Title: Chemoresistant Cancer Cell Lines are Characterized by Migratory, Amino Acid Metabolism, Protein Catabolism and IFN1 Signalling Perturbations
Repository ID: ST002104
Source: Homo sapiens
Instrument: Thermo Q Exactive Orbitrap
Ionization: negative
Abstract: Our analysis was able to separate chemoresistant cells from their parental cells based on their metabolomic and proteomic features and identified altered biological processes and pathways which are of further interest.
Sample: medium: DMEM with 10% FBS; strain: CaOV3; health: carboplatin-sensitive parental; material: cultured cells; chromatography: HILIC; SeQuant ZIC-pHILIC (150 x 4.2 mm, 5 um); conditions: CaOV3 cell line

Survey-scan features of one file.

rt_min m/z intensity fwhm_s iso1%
15.53 316.8479 7.3e5 14 -
15.53 532.6093 7.1e5 19 -
15.53 551.6403 6.7e5 16 -
15.53 426.8488 5.7e5 19 -
15.54 422.8552 7.4e5 9 -
15.54 475.8577 7.4e5 14 -
15.54 479.8516 6.6e5 12 -
15.54 438.7561 5.2e5 21 -
15.56 544.6213 7.9e5 20 -
15.56 263.8451 7.7e5 22 -
15.56 532.8547 5.5e5 20 -
15.56 318.8454 5.3e5 21 -
15.57 788.5046 8.5e5 22 -
15.57 119.9467 7.8e5 19 -
15.57 198.9341 6.8e5 24 -
15.57 472.8992 6.7e5 8 -
15.57 369.8512 6.0e5 16 -
15.57 204.0124 5.5e5 26 -
15.59 477.8544 9.1e5 23 -
15.59 424.8516 8.9e5 22 -
15.59 647.5280 8.6e5 15 -
15.59 265.8421 5.9e5 19 -
15.59 602.5797 5.3e5 16 -
15.60 648.5260 8.2e5 17 -
15.60 621.5447 6.5e5 20 -
15.60 644.5723 5.4e5 14 -
15.62 164.0117 1.9e6 25 -
15.62 540.6266 7.9e5 18 -
15.63 459.6931 9.3e5 5 -
15.63 218.8776 7.7e5 23 -
15.63 610.5935 7.5e5 7 -
15.63 458.6948 5.8e5 14 -
15.65 542.6238 9.8e5 20 -
15.65 457.6962 5.9e5 7 -
15.66 236.8656 2.7e6 15 -
15.66 270.8451 2.1e6 15 -
15.66 550.6374 1.3e6 9 -
15.66 490.6814 1.3e6 16 45
15.66 548.6409 1.1e6 7 -
15.66 532.6717 1.0e6 9 -
